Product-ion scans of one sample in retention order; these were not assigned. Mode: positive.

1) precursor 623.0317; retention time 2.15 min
Product m/z	RA
540.0061	100.00
623.0317	97.99
477.9891	38.55
558.0166	30.43
475.9922	21.67
393.9706	18.34
455.9881	17.44
413.9762	14.59
415.9730	14.01
541.0082	11.77
331.9536	10.69
289.9436	7.05
351.9576	6.88
478.9861	5.45
457.9836	5.07
287.9494	4.91
373.9637	4.67
352.9424	4.43
353.9564	3.84
559.0228	3.79

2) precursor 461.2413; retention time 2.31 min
Product m/z	RA
273.1007	100.00
245.1048	53.71
291.1129	48.56
255.0907	32.62
263.1167	15.38
227.0945	14.03
274.1056	13.62
237.0760	6.37
271.0850	5.76
163.0230	5.29
209.0823	5.23
256.0909	5.20
193.0723	4.94
271.1472	4.44
181.0380	4.33
246.1111	4.30
211.1305	3.39
263.0772	3.33
155.0370	3.24
259.0818	3.04
107.0835	3.01
268.1258	2.89

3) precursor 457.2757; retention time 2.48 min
Product m/z	RA
211.1296	100.00
269.1354	96.48
209.1163	15.10
270.1397	14.94
212.1331	14.21
273.1060	8.20
271.1465	5.00
267.1156	4.65
227.0967	4.08
241.1030	3.99
245.1036	3.83
269.0967	3.58
272.1532	3.45
267.1578	2.91
207.0960	2.88
255.0897	2.88
117.0703	2.75
146.0724	2.75
243.0844	2.69
213.0713	2.63
289.0943	2.63
209.1602	2.44

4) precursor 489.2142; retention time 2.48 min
Product m/z	RA
301.0730	100.00
211.1306	47.75
302.0759	27.34
303.0687	11.68
243.0688	9.87
212.1354	9.35
241.1041	8.69
241.1429	7.45
108.0428	4.65
301.1295	4.41
209.1186	4.08
269.1357	3.99
243.1142	3.94
304.0678	3.94
217.0203	3.66
319.0841	3.66
226.0214	3.61
281.0271	3.61
217.0673	3.42
179.9763	3.37
146.0646	3.23
239.1302	3.18

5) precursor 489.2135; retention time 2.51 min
Product m/z	RA
301.0738	100.00
302.0816	11.61
211.1311	11.21
303.0664	9.00
269.1375	8.95
241.1034	5.66
181.0984	4.64
276.1307	3.96
209.1203	3.85
195.1091	3.79
287.0523	3.79
292.1118	3.79

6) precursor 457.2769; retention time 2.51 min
Product m/z	RA
269.1376	100.00
211.1274	23.45
209.1151	19.14
270.1375	11.86
271.1385	10.73
201.0375	6.95
207.1065	6.41
253.1080	6.26
255.0356	6.15
124.0782	4.69
214.9970	4.53
210.1223	4.42
275.1216	4.31
359.1329	4.26
371.0793	4.21
198.1257	4.04
139.0704	3.99
289.1019	3.94
309.1083	3.88
226.0781	3.83

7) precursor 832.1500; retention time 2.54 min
Product m/z	RA
209.1145	100.00
211.1319	55.57
644.0043	36.74
207.1008	12.61
209.0763	10.68
212.1322	10.20
210.1181	9.90
645.0146	9.84
477.9944	6.82
321.0268	6.40
622.0341	5.73
622.0758	4.89
208.0967	4.59
472.9793	4.59
275.0754	4.22

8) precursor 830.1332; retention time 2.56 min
Product m/z	RA
211.1300	100.00
209.1144	59.13
644.0129	24.23
207.1030	13.31
210.1171	12.39
212.1353	11.88
645.0085	5.64
269.1342	4.88
211.0918	4.77
622.0215	4.32
424.0936	4.01
227.1205	3.96
435.0638	3.91
587.4621	3.91
628.0829	3.66
513.0801	3.56
189.1360	3.50
370.0055	3.50

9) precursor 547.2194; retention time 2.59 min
Product m/z	RA
301.0734	100.00
269.1332	61.52
302.0734	14.40
211.1256	10.44
323.0573	10.28
251.0580	7.17
243.0841	6.77
286.1047	6.31
258.8807	6.23
115.9617	5.76
233.0762	5.37
183.0719	5.22

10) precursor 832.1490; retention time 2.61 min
Product m/z	RA
211.1304	100.00
209.1146	12.30
644.0129	10.10
212.1371	9.72
211.0960	3.81
207.0954	3.71
301.0693	2.98

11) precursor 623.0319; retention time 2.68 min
Product m/z	RA
540.0062	100.00
623.0316	96.39
477.9906	40.75
558.0154	34.45
393.9701	23.85
475.9928	19.75
455.9879	18.70
415.9713	14.24
413.9766	13.32
331.9530	12.73
541.0088	11.97
457.9842	7.99
351.9597	7.71
289.9438	5.52
395.9667	5.12
287.9476	4.99
559.0192	4.23
353.9572	3.90
290.9271	3.83
349.9673	3.82
373.9643	3.81

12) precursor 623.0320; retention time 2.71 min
Product m/z	RA
623.0317	100.00
540.0062	94.49
477.9889	37.19
558.0159	33.06
393.9712	21.55
475.9942	21.45
455.9865	18.82
415.9712	12.89
413.9759	11.93
541.0088	11.17
331.9527	10.93
351.9584	7.53
457.9845	5.58
289.9419	5.43
329.9572	4.50
353.9560	4.24
287.9461	4.19
333.9507	4.11
125.9924	3.95
291.9384	3.63

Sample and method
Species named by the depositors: Chordata
Acquired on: maXis
Health: no disease reported
Material: feces (bile acid extract)
Extract: methanol (100%)
Animal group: amphibian
Method: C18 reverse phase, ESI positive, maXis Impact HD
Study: TEST Bile Acids
Tags: Bile Acids
